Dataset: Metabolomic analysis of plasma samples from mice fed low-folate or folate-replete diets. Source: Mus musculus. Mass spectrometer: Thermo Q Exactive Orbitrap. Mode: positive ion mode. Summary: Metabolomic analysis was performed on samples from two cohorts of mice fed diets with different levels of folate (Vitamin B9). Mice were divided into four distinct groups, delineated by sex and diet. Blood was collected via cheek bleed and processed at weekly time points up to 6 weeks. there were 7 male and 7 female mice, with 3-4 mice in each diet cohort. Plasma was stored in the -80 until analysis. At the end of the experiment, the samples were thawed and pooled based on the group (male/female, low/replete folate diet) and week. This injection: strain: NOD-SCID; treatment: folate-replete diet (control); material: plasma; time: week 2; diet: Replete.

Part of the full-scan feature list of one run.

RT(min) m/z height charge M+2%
18.03 426.868 2.9e5 - -
18.03 436.357 2.7e5 - -
18.03 128.967 2.4e5 - -
18.03 509.348 2.0e5 - -
18.05 128.982 2.0e5 - -
18.05 268.893 1.4e5 - -
18.09 252.025 7.7e5 - -
18.11 150.027 1.4e5 - -
18.13 192.168 2.7e5 - -
18.13 180.964 2.1e5 - -
18.13 140.972 2.0e5 - -
18.13 123.055 1.5e5 - -
18.13 290.269 1.5e5 - -
18.13 123.964 1.2e5 - -
18.13 316.188 1.2e5 - -
18.13 208.002 9.1e4 - -
18.13 219.174 8.9e4 - -
18.13 371.101 8.1e4 - -
18.14 194.115 3.5e5 - -
18.14 214.028 1.3e5 - -
18.14 186.944 1.1e5 - -
18.14 248.170 9.1e4 - -
18.14 172.153 9.0e4 - -
18.18 208.191 8.8e4 - -
18.20 95.060 8.6e5 - -
18.20 84.911 8.6e4 - -
18.22 364.900 7.0e5 - -
18.22 470.865 3.7e5 - -
18.22 536.837 3.3e5 - -
18.22 121.966 2.1e5 - -
18.22 597.806 1.3e5 - -
18.22 620.818 1.2e5 - -
18.22 182.949 1.1e5 - -
18.22 171.138 9.5e4 - -
18.22 323.907 8.9e4 - -
18.22 363.900 7.7e4 - -
18.24 192.965 7.2e5 - -
18.24 430.872 5.3e5 - -
18.24 218.944 2.3e5 - -
18.24 642.800 1.9e5 - -
18.24 166.098 1.7e5 - -
18.24 408.890 1.6e5 - -
18.24 257.936 1.4e5 - -
18.24 748.764 1.1e5 - -
18.24 598.837 8.4e4 - -
18.24 386.908 7.8e4 - -
18.26 228.007 4.6e5 - -
18.26 152.972 4.3e5 - -
18.26 576.829 1.3e5 - -
18.26 492.873 1.2e5 - -
18.28 126.103 2.4e5 - -
18.28 203.223 2.4e5 - -
18.28 454.891 1.5e5 - -
18.28 520.863 1.5e5 - -
18.28 568.784 1.3e5 - -
18.28 514.855 9.2e4 - -
18.28 626.828 9.0e4 - -
18.28 176.991 8.5e4 - -
18.30 308.934 2.6e5 - -
18.30 348.927 2.5e5 - -
18.30 414.898 2.0e5 - -
18.30 111.979 1.8e5 - -
18.30 334.874 9.7e4 - -
18.30 398.925 8.5e4 - -
18.30 272.033 8.2e4 - -
18.32 290.884 8.7e5 - -
18.32 356.856 4.6e5 - -
18.32 242.963 3.6e5 - -
18.32 396.848 3.4e5 - -
18.32 136.999 1.1e5 - -
18.32 282.955 9.3e4 - -
18.32 252.890 9.1e4 - -
18.32 332.953 8.9e4 - -
18.32 298.929 8.2e4 - -
18.34 462.820 2.6e5 - -
18.34 273.910 8.7e4 - -
18.34 674.747 7.7e4 - -
18.36 184.920 4.9e5 - -
18.36 141.110 1.0e5 - -
18.36 226.989 9.3e4 - -
18.38 97.006 1.8e5 - -
18.38 502.813 1.4e5 - -
18.38 584.758 9.7e4 - -
18.38 89.069 9.6e4 - -
18.40 266.866 6.7e5 - -
18.40 306.858 6.5e5 - -
18.40 478.794 2.0e5 - -
18.42 372.830 3.6e5 - -
18.42 224.913 2.9e5 - -
18.42 412.822 2.6e5 - -
18.42 494.768 1.8e5 - -
18.42 127.953 1.4e5 - -
18.42 308.856 1.4e5 - -
18.42 210.089 1.3e5 - -
18.42 130.952 1.3e5 - -
18.42 80.954 9.8e4 - -
18.42 358.854 9.0e4 - -
18.42 189.113 8.7e4 - -
18.44 282.839 6.5e5 - -
18.44 200.894 4.3e5 - -
18.44 428.796 2.2e5 - -
18.44 518.787 1.2e5 - -
18.44 429.240 1.1e5 - -
18.44 600.732 1.1e5 - -
18.44 259.130 9.7e4 - -
18.44 200.921 7.8e4 - -
18.44 488.760 7.5e4 - -
18.46 96.928 4.4e5 - -
18.46 388.804 3.3e5 - -
18.46 218.103 2.2e5 - -
18.46 143.927 1.9e5 - -
18.46 284.837 1.6e5 - -
18.46 229.120 1.4e5 - -
18.46 240.887 1.2e5 - -
18.46 292.882 1.1e5 - -
18.46 268.864 1.0e5 - -
18.46 430.795 8.5e4 - -
18.48 198.923 6.4e5 - -
18.48 322.832 5.1e5 - -
18.48 298.813 3.9e5 - -
18.48 216.868 2.5e5 - -
18.48 160.967 1.3e5 - -
18.48 324.830 1.2e5 - -
18.48 300.811 1.1e5 - -
18.48 288.007 1.1e5 - -
18.48 374.828 1.1e5 - -
18.48 354.780 1.1e5 - -
18.48 390.801 9.2e4 - -
18.48 180.872 8.7e4 - -
18.48 406.776 8.7e4 - -
18.48 616.706 8.2e4 - -
18.50 338.806 2.8e5 - -
18.50 404.777 2.0e5 - -
18.50 314.787 1.1e5 - -
18.50 420.751 1.0e5 - -
18.52 444.770 1.6e5 - -
18.52 83.060 1.6e5 - -
18.52 173.058 1.0e5 - -
18.52 340.804 7.8e4 - -
18.54 245.979 2.6e5 - -
18.54 232.040 1.0e5 - -
18.54 550.735 8.7e4 - -
18.56 510.742 1.4e5 - -
18.56 138.920 1.3e5 - -
18.58 526.716 1.1e5 - -
18.58 460.744 1.0e5 - -
18.58 277.095 8.2e4 - -
18.64 421.173 3.1e5 - -
18.66 266.152 9.7e4 - -
18.66 534.761 9.3e4 - -
18.68 332.162 9.5e4 - -
18.73 112.087 6.1e5 - -
18.73 130.159 8.7e4 - -
18.85 250.892 4.5e5 - -
18.87 95.060 8.6e5 - -
18.87 213.094 1.6e5 - -
18.93 212.013 1.1e5 - -
18.93 212.081 9.8e4 - -
18.95 212.084 2.4e5 - -
18.95 175.090 8.3e4 - -
18.99 461.139 7.8e4 - -
19.01 168.138 1.9e5 - -
19.01 235.913 1.7e5 - -
19.01 162.076 8.0e4 - -
19.03 112.087 6.5e5 - -
19.05 218.896 9.2e4 - -
19.07 234.918 3.4e5 - -
19.21 139.050 1.0e5 - -
19.27 175.119 3.9e5 - -
19.27 205.086 1.1e5 - -
19.27 154.044 1.0e5 - -
19.27 209.069 9.8e4 - -
19.29 112.087 6.8e5 - -
19.29 194.118 2.4e5 - -
19.29 193.134 1.2e5 - -
19.31 212.033 1.6e5 - -
19.31 212.012 1.2e5 - -
19.31 74.060 1.2e5 - -
19.33 212.087 2.6e5 - -
19.33 241.155 1.6e5 - -
19.33 125.107 9.0e4 - -
19.35 329.005 2.1e5 - -
19.35 164.930 8.6e4 - -
19.37 102.055 8.1e5 - -
19.37 152.047 2.8e5 - -
19.39 268.893 8.0e4 - -
19.41 228.196 2.3e5 - -
19.41 244.933 7.9e4 - -
19.41 128.082 7.8e4 - -
19.43 114.091 4.9e5 - -
19.43 130.086 2.3e5 - -
19.43 138.055 8.1e4 - -
19.45 95.060 9.8e5 - -
19.45 89.060 8.8e5 1 -
19.45 149.060 1.0e5 - -
19.45 217.107 9.6e4 - -
19.48 145.986 8.3e4 - -
19.50 673.229 8.4e4 - -
19.52 144.066 7.8e4 - -
19.54 202.922 1.6e5 - -
19.56 296.926 1.7e5 - -
19.62 172.133 7.5e5 - -
19.62 155.107 2.5e5 - -
19.62 74.096 1.1e5 - -
19.62 165.088 1.1e5 - -
19.64 212.109 1.3e5 - -
19.64 128.071 9.8e4 - -
19.68 212.106 3.0e5 - -
19.68 297.960 1.3e5 - -
19.68 136.076 8.9e4 - -
19.70 186.124 1.4e5 - -
19.70 162.929 1.1e5 - -
19.70 212.112 8.0e4 - -
19.72 168.069 4.1e5 - -
19.72 104.071 2.9e5 - -
19.72 383.217 2.8e5 1 -
19.72 365.207 1.6e5 - -
19.72 97.991 1.3e5 - -
19.72 212.175 1.2e5 - -
19.72 84.044 9.0e4 - -
19.72 119.090 8.0e4 - -
19.72 100.112 7.5e4 - -
19.74 88.076 7.2e5 - -
19.74 112.087 6.8e5 - -
19.74 194.085 3.7e5 - -
19.74 156.077 2.4e5 - -
19.74 158.154 1.8e5 - -
19.76 198.001 1.5e5 - -
19.78 212.015 1.3e5 - -
19.78 173.117 1.2e5 - -
19.78 197.017 1.1e5 - -
19.78 166.975 9.3e4 - -
19.78 173.137 9.0e4 - -
19.80 452.880 1.3e5 - -
19.82 239.139 4.6e5 - -
19.82 375.937 1.1e5 - -
19.84 273.960 8.5e4 - -
19.86 374.903 3.1e5 - -
19.86 233.915 1.9e5 - -
19.86 215.094 1.5e5 - -
19.86 120.024 1.1e5 - -
19.86 119.040 9.2e4 - -
19.88 143.040 2.8e5 - -
19.88 123.040 1.8e5 - -
19.88 274.944 1.7e5 - -
19.88 261.121 9.6e4 - -
19.88 240.142 8.4e4 - -
19.90 438.841 1.4e5 - -
19.90 186.944 1.3e5 - -
19.90 311.945 1.3e5 - -
19.92 102.055 8.1e5 1 -
19.92 112.087 6.6e5 1 -
19.92 445.165 4.0e5 1 -
19.92 405.199 3.2e5 - -
19.92 202.180 2.2e5 - -
19.92 351.937 1.9e5 - -
19.92 109.101 1.6e5 - -
19.92 113.071 1.1e5 - -
19.92 174.001 1.1e5 - -
19.92 274.932 9.5e4 - -
19.92 202.069 7.8e4 - -
19.94 193.095 1.8e5 - -
19.94 257.149 1.2e5 - -
19.94 352.921 1.2e5 - -
19.96 212.085 2.9e5 - -
19.96 233.968 1.4e5 - -
19.96 172.116 1.4e5 - -
19.96 212.011 1.2e5 - -
27.11 1055.333 7.5e4 - -
27.11 1091.791 8.0e4 - -
27.15 1097.898 8.1e4 - -
27.17 1062.483 8.0e4 - -
27.23 1092.035 8.9e4 - -
27.24 1089.406 9.3e4 - -
27.29 1098.994 1.1e5 - -
27.30 1091.282 8.7e4 - -
27.31 1079.820 7.9e4 - -
27.34 1093.912 7.5e4 - -
27.36 1092.277 7.5e4 - -
27.37 1089.281 8.1e4 - -
27.37 1091.410 1.0e5 - -
27.38 1096.974 7.7e4 - -
27.43 1097.364 1.1e5 - -
27.44 1097.086 7.7e4 - -
27.47 1091.534 1.9e5 1 -
27.47 1089.029 1.1e5 - -
27.47 1075.231 8.4e4 - -
27.48 1089.532 2.7e5 - -
27.48 1089.282 2.2e5 - -
27.48 1091.285 1.4e5 - -
27.49 1088.056 1.1e5 - -
27.49 1091.785 2.6e5 - -
27.49 1077.289 8.2e4 - -
27.49 1016.210 7.5e4 - -
27.50 1081.034 8.4e4 - -
27.51 1089.657 2.6e5 - -
27.51 1091.411 2.5e5 - -
27.51 1089.906 2.2e5 - -
27.51 1094.779 9.6e4 - -
27.51 1068.556 7.6e4 - -
27.52 1089.782 2.5e5 - -
27.52 1094.526 1.0e5 - -
27.52 1093.034 7.8e4 - -
27.52 1094.409 9.9e4 - -
27.53 1091.910 2.3e5 2 -
27.53 1089.160 1.8e5 1 65
27.53 1090.031 1.3e5 - -
27.53 1095.032 1.1e5 - -
27.53 1093.662 8.6e4 - -
27.53 1083.136 8.5e4 - -
27.54 1093.794 1.1e5 - -
27.54 1092.540 9.7e4 - -
27.54 1045.949 9.1e4 - -
27.54 1092.775 8.3e4 - -
27.54 1071.725 1.1e5 - -
27.54 1035.320 8.6e4 - -
27.54 1083.009 8.5e4 - -
27.55 1035.199 1.4e5 - -
27.55 1094.660 1.1e5 - -
27.55 1067.265 1.0e5 - -
27.55 1020.717 9.0e4 - -
27.55 1082.820 8.7e4 - -
27.55 1072.505 8.7e4 - -
27.55 1080.096 8.0e4 - -
27.55 1091.659 3.1e5 2 -
27.56 1089.407 2.5e5 - -
27.56 1092.035 2.3e5 - -
27.56 1092.407 1.4e5 - -
27.56 1079.505 1.1e5 - -
27.56 1098.293 9.1e4 - -
27.56 1092.284 1.5e5 - -
27.56 1072.697 1.5e5 - -
27.56 1080.227 1.3e5 - -
27.56 1075.049 1.2e5 - -
27.56 1073.546 1.1e5 - -
27.56 1027.568 9.8e4 - -
27.56 1046.220 7.9e4 - -
27.56 1073.813 7.5e4 - -
27.57 1082.611 1.2e5 - -
27.57 1047.047 9.9e4 - -
27.57 1040.575 9.1e4 - -
27.57 1066.399 8.4e4 - -
27.57 1035.088 1.1e5 - -
27.57 1098.964 1.0e5 - -
27.57 1045.451 1.0e5 - -
27.57 1060.742 9.4e4 - -
27.57 1074.084 7.7e4 - -
27.58 1073.060 7.7e4 - -
27.59 1074.716 1.4e5 - -
27.59 1062.609 1.3e5 - -
27.59 1090.571 8.7e4 - -
27.59 1048.785 8.0e4 - -
27.60 1044.210 1.2e5 - -
27.60 1049.942 9.2e4 - -
27.60 1035.431 8.5e4 - -
27.60 1041.883 7.5e4 - -
27.60 1091.785 2.3e5 - -
27.60 1020.150 9.8e4 - -
27.60 1035.139 9.6e4 - -
27.60 1072.678 8.2e4 - -
27.61 1039.801 8.7e4 - -
27.62 1035.238 9.9e4 - -
27.62 1054.746 7.8e4 - -
27.62 1066.032 7.8e4 - -
27.63 1093.785 1.0e5 - -
27.63 1077.624 9.2e4 - -
27.63 1041.829 1.1e5 - -
27.63 1090.035 1.1e5 1 -
27.63 1041.948 1.1e5 - -
27.63 1073.176 9.1e4 - -
27.64 1024.531 1.1e5 - -
27.64 1074.852 9.4e4 - -
27.64 1080.913 8.4e4 - -
27.64 1072.864 8.2e4 - -
27.64 1093.202 8.0e4 - -
27.64 1074.929 7.8e4 - -
27.64 1074.905 7.6e4 - -
27.65 1082.668 9.0e4 - -
27.65 1094.403 8.2e4 - -
27.66 1071.202 8.7e4 - -
27.67 1042.084 8.6e4 - -
27.67 1092.532 8.6e4 - -
27.67 1086.401 7.7e4 1 -
27.69 1074.822 9.2e4 - -
27.93 1089.410 9.4e4 - -
